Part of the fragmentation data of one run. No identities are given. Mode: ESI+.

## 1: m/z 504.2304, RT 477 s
Very strong (>60%) | 436.243
Strong (25-60%) | 458.226 / 392.253
Medium (5-25%) | 437.245
Weak (<5%) | 393.258 / 192.249 / 57.073

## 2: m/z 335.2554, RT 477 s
Very strong (>60%) | 335.255
Strong (25-60%) | 90.977
Medium (5-25%) | 226.952 / 190.015 / 158.964
Weak (<5%) | 229.270 / 224.854 / 86.943

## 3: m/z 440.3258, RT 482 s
Very strong (>60%) | 440.327
Medium (5-25%) | 305.281 / 158.034 / 90.977
Weak (<5%) | 158.964 / 149.889 / 144.836

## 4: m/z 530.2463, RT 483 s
Very strong (>60%) | 462.259
Strong (25-60%) | 418.270
Medium (5-25%) | 484.242 / 463.261 / 226.951 / 158.965 / 90.977
Weak (<5%) | 389.930 / 252.846 / 214.885

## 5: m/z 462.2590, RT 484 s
Very strong (>60%) | 462.258 / 418.270
Strong (25-60%) | 90.977
Medium (5-25%) | 419.276 / 352.763 / 238.204 / 158.964 / 116.984 / 113.899 / 81.075 / 70.937

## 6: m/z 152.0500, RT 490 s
Very strong (>60%) | 97.010 / 88.004
Strong (25-60%) | 152.047
Medium (5-25%) | 138.980 / 133.975 / 115.964 / 111.020 / 100.014 / 98.007 / 89.002 / 78.999 / 59.073 / 58.066
Weak (<5%) | 140.976 / 116.972 / 106.015

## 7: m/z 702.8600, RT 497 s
Very strong (>60%) | 226.951 / 158.964
Strong (25-60%) | 90.977
Medium (5-25%) | 611.635 / 608.811 / 534.956 / 362.927 / 351.169 / 267.723 / 248.087 / 184.073
Weak (<5%) | 59.050

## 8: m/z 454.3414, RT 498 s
Very strong (>60%) | 454.342
Medium (5-25%) | 305.281 / 172.050
Weak (<5%) | 182.893 / 119.127 / 113.926 / 96.995 / 87.957

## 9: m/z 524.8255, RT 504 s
Very strong (>60%) | 252.876 / 184.889
Strong (25-60%) | 320.864
Medium (5-25%) | 304.827 / 284.111
Weak (<5%) | 196.186 / 187.144 / 110.892

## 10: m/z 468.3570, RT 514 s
Very strong (>60%) | 468.358
Medium (5-25%) | 305.281 / 186.065
Weak (<5%) | 293.691 / 289.258 / 278.038 / 252.168 / 72.941

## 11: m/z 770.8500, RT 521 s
Very strong (>60%) | 226.952
Strong (25-60%) | 158.964 / 90.977
Medium (5-25%) | 442.275 / 362.928 / 183.907

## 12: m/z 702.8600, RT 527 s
Very strong (>60%) | 226.952
Strong (25-60%) | 158.964 / 90.977
Medium (5-25%) | 362.927 / 59.050
Weak (<5%) | 260.200 / 93.096 / 64.007

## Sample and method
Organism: Homo sapiens
Acquired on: Q Exactive
Preparation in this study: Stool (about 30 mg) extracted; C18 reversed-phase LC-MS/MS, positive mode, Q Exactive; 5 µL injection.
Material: feces
Clinical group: inflammatory bowel disease
Method: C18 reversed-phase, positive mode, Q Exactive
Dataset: SEED - Hyperbaric
Keywords: stool
Repository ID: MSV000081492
